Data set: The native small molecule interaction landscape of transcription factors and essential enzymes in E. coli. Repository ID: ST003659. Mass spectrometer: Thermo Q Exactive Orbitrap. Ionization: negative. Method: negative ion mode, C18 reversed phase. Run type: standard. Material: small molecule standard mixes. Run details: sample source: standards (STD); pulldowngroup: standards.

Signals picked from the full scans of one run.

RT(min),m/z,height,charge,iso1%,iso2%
3.86,334.945,1.1e5,-,-,-
3.86,308.913,8.6e4,-,-,-
3.86,297.001,8.4e4,-,-,-
3.86,306.950,6.8e4,-,-,-
3.86,352.901,6.4e4,-,-,-
3.86,236.923,5.9e4,-,-,-
3.86,201.149,5.7e4,-,-,-
3.86,194.981,5.5e4,-,-,-
3.86,295.946,4.8e4,-,-,-
3.86,219.003,4.7e4,-,-,-
3.86,285.170,4.6e4,-,-,-
3.88,326.128,1.2e5,-,-,-
3.88,436.872,9.9e4,-,-,-
3.88,318.134,9.4e4,-,-,-
3.88,606.826,6.2e4,-,-,-
3.88,233.946,6.0e4,-,-,-
3.88,454.844,5.7e4,-,-,-
3.88,350.903,5.2e4,-,-,-
3.88,250.939,4.9e4,-,-,-
3.88,578.775,4.8e4,-,-,-
3.88,299.096,4.7e4,-,-,-
3.88,206.986,4.0e4,-,-,-
3.88,466.846,3.6e4,-,-,-
3.89,380.896,1.0e5,-,-,-
3.89,271.191,7.1e4,-,-,-
3.89,266.951,5.0e4,-,-,-
3.91,462.851,8.5e4,-,-,-
3.91,335.911,5.1e4,-,-,-
3.92,323.168,1.2e5,-,-,-
3.92,269.176,9.4e4,-,-,-
3.92,182.963,6.4e4,-,-,-
3.92,340.884,5.6e4,-,-,-
3.92,319.933,5.3e4,-,-,-
3.92,324.888,4.3e4,-,-,-
3.94,279.163,1.1e5,-,-,-
3.94,353.200,8.7e4,-,-,-
3.94,476.866,7.7e4,-,-,-
3.94,452.849,6.2e4,-,-,-
3.94,422.839,4.5e4,-,-,-
3.94,425.149,4.1e4,-,-,-
3.94,284.925,4.1e4,-,-,-
3.94,357.228,4.0e4,-,-,-
3.95,441.126,8.2e4,-,-,-
3.95,221.081,5.4e4,-,-,-
3.95,338.886,5.3e4,-,-,-
3.95,255.160,4.4e4,-,-,-
3.95,219.967,3.8e4,-,-,-
3.97,252.916,8.8e4,-,-,-
3.97,325.201,5.6e4,-,-,-
3.97,427.147,4.2e4,-,-,-
3.97,422.891,3.3e4,-,-,-
3.99,216.968,1.1e5,-,-,-
3.99,578.830,7.5e4,-,-,-
3.99,546.856,5.4e4,-,-,-
3.99,415.233,5.3e4,-,-,-
3.99,452.831,5.3e4,-,-,-
4.00,480.825,7.5e4,-,-,-
4.00,376.110,6.8e4,-,-,-
4.00,341.136,6.3e4,-,-,-
4.00,576.832,6.3e4,-,-,-
4.00,536.817,5.0e4,-,-,-
4.00,446.871,4.4e4,-,-,-
4.00,416.899,4.4e4,-,-,-
4.00,489.270,3.6e4,-,-,-
4.00,387.202,3.3e4,-,-,-
4.02,343.123,9.9e4,-,-,-
4.02,448.853,6.1e4,-,-,-
4.02,397.225,5.8e4,-,-,-
4.02,318.968,4.2e4,-,-,-
4.02,399.238,4.1e4,-,-,-
4.03,192.948,4.3e4,-,-,-
4.05,224.027,1.2e5,-,-,-
4.05,300.051,1.1e5,-,-,-
4.05,287.186,6.0e4,-,-,-
4.05,564.795,4.6e4,-,-,-
4.07,290.067,1.1e5,-,-,-
4.07,337.184,9.0e4,-,-,-
4.07,323.189,7.3e4,-,-,-
4.07,362.155,6.8e4,-,-,-
4.07,414.901,6.6e4,-,-,-
4.07,421.226,6.3e4,-,-,-
4.07,281.176,4.7e4,-,-,-
4.07,544.858,3.9e4,-,-,-
4.08,367.214,6.6e4,-,-,-
4.08,176.951,5.4e4,-,-,-
4.08,376.129,5.0e4,-,-,-
4.08,478.844,4.4e4,-,-,-
4.10,647.063,1.0e5,-,-,-
4.10,603.091,8.3e4,-,-,-
4.10,313.201,6.2e4,-,-,-
4.10,183.010,5.9e4,-,-,-
4.10,591.109,4.9e4,-,-,-
4.11,320.057,1.1e5,-,-,-
4.11,605.089,9.1e4,-,-,-
4.11,455.140,9.0e4,-,-,-
4.11,631.086,8.3e4,-,-,-
4.11,633.084,8.1e4,-,-,-
4.11,620.783,5.5e4,-,-,-
4.11,231.985,4.7e4,-,-,-
4.11,236.932,4.3e4,-,-,-
4.13,284.129,1.2e5,-,-,-
4.13,363.905,1.0e5,-,-,-
4.13,177.091,9.8e4,-,-,-
4.13,487.149,6.6e4,-,-,-
4.13,491.143,6.0e4,-,-,-
4.13,357.228,5.7e4,-,-,-
4.14,490.972,1.2e5,-,-,-
4.14,482.941,9.7e4,-,-,-
4.14,464.301,7.6e4,-,-,-
4.14,229.144,6.6e4,-,-,-
4.14,207.011,6.1e4,-,-,-
4.16,231.091,1.2e5,-,-,-
4.16,532.981,1.2e5,-,-,-
4.16,517.003,1.1e5,-,-,-
4.16,357.089,1.0e5,-,-,-
4.16,253.050,9.8e4,-,-,-
4.16,371.068,8.5e4,-,-,-
4.16,475.028,8.3e4,-,-,-
4.16,333.054,8.1e4,-,-,-
4.16,323.048,7.9e4,-,-,-
4.16,330.949,4.8e4,-,-,-
4.17,301.202,4.3e4,-,-,-
4.19,297.065,1.0e5,-,-,-
4.19,350.114,1.0e5,-,-,-
4.19,263.128,1.0e5,-,-,-
4.19,413.112,9.3e4,-,-,-
4.19,597.152,9.1e4,-,-,-
4.19,351.129,9.0e4,-,-,-
4.19,439.128,8.2e4,-,-,-
4.19,330.929,7.9e4,-,-,-
4.19,249.149,7.8e4,-,-,-
4.19,547.133,7.4e4,-,-,-
4.19,537.095,6.9e4,-,-,-
4.19,583.135,5.9e4,-,-,-
4.21,382.182,8.1e4,-,-,-
4.21,611.131,7.6e4,-,-,-
4.21,267.160,7.5e4,-,-,-
4.21,202.989,6.6e4,-,-,-
4.21,287.222,6.6e4,-,-,-
4.21,337.205,6.0e4,-,-,-
4.21,460.887,5.2e4,-,-,-
4.21,296.951,5.2e4,-,-,-
4.21,494.805,5.2e4,-,-,-
4.21,295.947,4.7e4,-,-,-
4.22,416.899,4.3e4,-,-,-
4.22,256.910,4.2e4,-,-,-
4.24,247.962,1.1e5,-,-,-
4.24,590.792,5.3e4,-,-,-
4.24,333.155,5.2e4,-,-,-
4.24,307.194,4.8e4,-,-,-
4.27,297.207,1.0e5,-,-,-
4.27,379.958,9.1e4,-,-,-
4.27,578.829,8.3e4,-,-,-
4.27,363.982,7.2e4,-,-,-
4.27,553.924,6.8e4,-,-,-
4.27,409.986,6.6e4,-,-,-
4.27,491.941,6.5e4,-,-,-
4.27,469.157,5.5e4,-,-,-
4.28,486.110,1.1e5,-,-,-
4.28,270.207,1.0e5,-,-,-
4.28,161.979,9.0e4,-,-,-
4.28,507.918,6.6e4,-,-,-
4.28,367.231,6.4e4,-,-,-
4.28,325.201,6.1e4,-,-,-
4.28,448.853,6.0e4,-,-,-
4.28,200.988,4.4e4,-,-,-
4.30,458.079,1.1e5,-,-,-
4.30,326.107,1.1e5,-,-,-
4.30,229.180,1.1e5,-,-,-
4.30,586.039,1.0e5,-,-,-
4.30,614.034,1.0e5,-,-,-
4.30,630.012,1.0e5,-,-,-
4.30,407.989,9.8e4,-,-,-
4.30,660.040,8.6e4,-,-,-
4.30,438.084,7.8e4,-,-,-
4.30,471.099,7.6e4,-,-,-
4.30,602.017,7.0e4,-,-,-
4.30,676.018,6.2e4,-,-,-
4.30,353.215,5.4e4,-,-,-
4.31,468.098,1.2e5,-,-,-
4.31,417.210,1.0e5,-,-,-
4.31,648.248,9.7e4,-,-,-
4.31,253.180,9.4e4,-,-,-
4.31,327.217,7.4e4,-,-,-
4.31,502.124,5.6e4,-,-,-
4.31,532.839,5.4e4,-,-,-
4.31,395.876,4.4e4,-,-,-
4.33,249.149,9.6e4,-,-,-
4.35,408.181,1.2e5,-,-,-
4.35,246.998,1.0e5,-,-,-
4.36,210.070,9.4e4,-,-,-
4.36,266.932,6.8e4,-,-,-
4.36,169.122,6.7e4,-,-,-
4.36,343.248,6.2e4,-,-,-
4.36,225.149,5.6e4,-,-,-
4.38,319.097,1.1e5,-,-,-
4.38,214.032,1.0e5,-,-,-
4.38,360.942,8.6e4,-,-,-
4.38,234.935,8.5e4,-,-,-
4.38,236.932,5.4e4,-,-,-
4.38,278.933,5.3e4,-,-,-
4.39,478.150,6.6e4,-,-,-
4.39,524.157,6.4e4,-,-,-
4.39,366.898,6.2e4,-,-,-
4.39,494.806,5.4e4,-,-,-
4.39,553.829,5.3e4,-,-,-
4.41,608.109,9.1e4,-,-,-
4.41,459.112,7.4e4,-,-,-
4.41,189.091,7.0e4,-,-,-
4.41,389.179,6.4e4,-,-,-
4.41,231.138,6.1e4,-,-,-
4.41,625.042,5.9e4,-,-,-
4.41,462.865,5.7e4,-,-,-
4.42,365.127,1.0e5,-,-,-
4.42,625.269,9.7e4,-,-,-
4.42,624.086,9.4e4,-,-,-
4.42,753.004,8.7e4,-,-,-
4.42,321.210,8.3e4,-,-,-
4.42,635.062,8.1e4,-,-,-
4.42,218.030,7.9e4,-,-,-
4.42,205.159,7.9e4,-,-,-
4.42,323.186,7.8e4,-,-,-
4.42,282.088,7.8e4,-,-,-
4.42,546.855,7.1e4,-,-,-
4.42,543.070,6.5e4,-,-,-
4.42,352.882,6.1e4,-,-,-
4.42,541.053,6.1e4,-,-,-
4.42,215.164,5.1e4,-,-,-
4.42,443.105,5.0e4,-,-,-
4.42,416.899,4.1e4,-,-,-
4.44,401.061,1.1e5,-,-,-
4.44,478.112,1.0e5,-,-,-
4.44,441.107,1.0e5,-,-,-
4.44,397.073,9.8e4,-,-,-
4.44,411.095,9.2e4,-,-,-
4.44,609.066,8.6e4,-,-,-
4.44,457.085,8.1e4,-,-,-
4.44,637.061,6.7e4,-,-,-
4.44,623.270,6.7e4,-,-,-
4.44,607.068,6.5e4,-,-,-
4.44,706.997,5.7e4,-,-,-
4.44,358.944,5.6e4,-,-,-
4.44,333.102,5.2e4,-,-,-
4.44,246.001,5.0e4,-,-,-
4.44,447.858,4.4e4,-,-,-
4.44,431.228,4.3e4,-,-,-
4.45,476.089,9.6e4,-,-,-
4.45,571.064,7.3e4,-,-,-
4.45,323.222,5.5e4,-,-,-
4.47,414.901,5.3e4,-,-,-
4.49,313.078,1.1e5,-,-,-
4.49,327.254,8.0e4,-,-,-
4.49,606.769,5.9e4,-,-,-
4.50,480.844,1.1e5,-,-,-
4.50,329.135,7.8e4,-,-,-
4.52,329.233,8.9e4,-,-,-
4.52,532.839,5.6e4,-,-,-
4.52,231.985,5.2e4,-,-,-
4.52,295.227,4.0e4,-,-,-
4.53,524.833,1.1e5,-,-,-
4.53,355.249,6.8e4,-,-,-
4.53,464.848,5.2e4,-,-,-
4.53,330.949,5.0e4,-,-,-
4.55,504.861,8.5e4,-,-,-
4.55,454.843,7.9e4,-,-,-
4.55,238.098,5.4e4,-,-,-
4.55,586.798,5.0e4,-,-,-
4.57,592.789,7.6e4,-,-,-
4.57,480.825,6.7e4,-,-,-
4.57,706.770,6.3e4,-,-,-
4.57,461.873,4.4e4,-,-,-
4.58,494.859,8.9e4,-,-,-
4.58,271.191,7.7e4,-,-,-
4.58,548.817,5.4e4,-,-,-
4.58,250.912,4.9e4,-,-,-
4.58,183.138,4.1e4,-,-,-
4.58,604.194,4.0e4,-,-,-
4.60,568.177,9.9e4,-,-,-
4.60,508.821,9.8e4,-,-,-
4.60,734.765,7.0e4,-,-,-
4.60,249.927,6.3e4,-,-,-
4.60,230.967,5.3e4,-,-,-
4.61,546.817,5.5e4,-,-,-
4.63,690.795,7.6e4,-,-,-
4.63,562.832,7.1e4,-,-,-
4.65,592.810,9.8e4,-,-,-
4.65,266.890,9.5e4,-,-,-
4.65,594.806,9.5e4,-,-,-
4.65,267.196,6.9e4,-,-,-
4.65,456.841,6.4e4,-,-,-
4.65,352.883,5.2e4,-,-,-
4.65,506.859,5.0e4,-,-,-
4.65,607.827,4.5e4,-,-,-
4.65,175.016,4.3e4,-,-,-
4.66,476.848,1.2e5,-,-,-
4.66,608.785,9.0e4,-,-,-
4.66,556.804,6.1e4,-,-,-
4.68,602.809,4.6e4,-,-,-
4.69,474.286,6.7e4,-,-,-
4.69,717.230,5.9e4,-,-,-
4.71,380.878,1.2e5,-,-,-
4.71,311.924,1.1e5,-,-,-
4.71,200.988,4.3e4,-,-,-
4.73,285.119,1.1e5,-,-,-
4.73,415.077,7.4e4,-,-,-
4.73,343.249,4.6e4,-,-,-
4.73,329.160,4.4e4,-,-,-
4.73,310.960,4.3e4,-,-,-
4.74,522.800,1.1e5,-,-,-
4.74,287.118,8.8e4,-,-,-
4.74,562.796,6.4e4,-,-,-
4.74,316.911,5.8e4,-,-,-
4.74,363.087,5.1e4,-,-,-
4.74,285.896,4.9e4,-,-,-
4.74,790.741,4.7e4,-,-,-
4.74,724.764,4.1e4,-,-,-
4.76,252.945,7.4e4,-,-,-
4.76,544.857,7.3e4,-,-,-
4.76,478.843,7.2e4,-,-,-
4.76,291.947,7.1e4,-,-,-
4.76,421.910,4.7e4,-,-,-
4.76,282.901,4.4e4,-,-,-
4.76,482.840,4.3e4,-,-,-
4.77,339.254,8.6e4,-,-,-
4.77,426.919,5.9e4,-,-,-
4.77,197.154,5.2e4,-,-,-
4.77,159.981,5.0e4,-,-,-
4.77,338.954,4.7e4,-,-,-
4.77,231.985,4.4e4,-,-,-
4.77,175.967,3.8e4,-,-,-
4.81,252.969,4.8e4,-,-,-
4.82,498.101,9.2e4,-,-,-
4.84,568.843,4.9e4,-,-,-
4.85,444.893,1.1e5,-,-,-
4.85,508.839,8.4e4,-,-,-
4.85,540.809,8.1e4,-,-,-
4.85,271.191,6.8e4,-,-,-
4.85,263.943,4.8e4,-,-,-
4.87,560.833,1.1e5,-,-,-
4.87,421.259,1.0e5,-,-,-
4.87,621.806,9.2e4,-,-,-
4.87,240.139,8.0e4,-,-,-
4.87,313.181,6.8e4,-,-,-
4.87,315.254,6.4e4,-,-,-
4.87,522.872,6.2e4,-,-,-
4.87,636.837,6.0e4,-,-,-
4.87,706.769,5.8e4,-,-,-
4.87,216.987,5.3e4,-,-,-
4.87,623.803,5.1e4,-,-,-
4.87,573.853,4.8e4,-,-,-
4.87,292.938,4.1e4,-,-,-
4.87,762.778,4.1e4,-,-,-
4.89,377.921,1.0e5,-,-,-
4.89,491.833,6.4e4,-,-,-
4.89,290.951,5.3e4,-,-,-
4.89,266.925,4.9e4,-,-,-
4.90,508.856,1.1e5,-,-,-
4.90,355.285,9.6e4,-,-,-
4.90,446.869,9.1e4,-,-,-
4.90,526.829,6.2e4,-,-,-
4.90,570.820,5.7e4,-,-,-
4.90,910.724,5.3e4,-,-,-
4.90,175.016,4.9e4,-,-,-
4.90,517.897,4.7e4,-,-,-
4.92,636.816,6.9e4,-,-,-
4.93,353.212,1.1e5,-,-,-
4.93,510.853,6.8e4,-,-,-
4.93,510.833,5.6e4,-,-,-
4.95,299.222,1.2e5,-,-,-
4.95,618.232,1.0e5,-,-,-
4.95,605.808,9.8e4,-,-,-
4.95,664.776,9.5e4,-,-,-
4.95,600.777,7.4e4,-,-,-
4.95,298.156,4.9e4,-,-,-
4.96,218.030,8.7e4,-,-,-
4.96,219.027,7.3e4,-,-,-
4.96,603.120,7.3e4,-,-,-
4.96,778.757,7.1e4,-,-,-
4.96,433.846,6.9e4,-,-,-
4.96,849.091,6.2e4,-,-,-
4.96,704.809,6.1e4,-,-,-
4.96,164.969,6.1e4,-,-,-
4.96,366.949,4.4e4,-,-,-
4.98,517.128,1.0e5,-,-,-
4.98,575.195,6.8e4,-,-,-
4.98,734.780,6.7e4,-,-,-
4.98,687.179,6.7e4,-,-,-
4.98,806.718,6.5e4,-,-,-
5.00,648.799,1.2e5,-,-,-
5.00,573.197,1.1e5,-,-,-
5.00,703.156,1.1e5,-,-,-
5.00,877.086,9.1e4,-,-,-
5.00,589.211,9.0e4,-,-,-
5.00,588.136,9.0e4,-,-,-
5.00,861.108,8.1e4,-,-,-
5.00,587.214,8.1e4,-,-,-
5.00,511.134,6.8e4,-,-,-
5.00,588.849,4.6e4,-,-,-
5.01,669.180,9.3e4,-,-,-
5.01,252.969,6.1e4,-,-,-
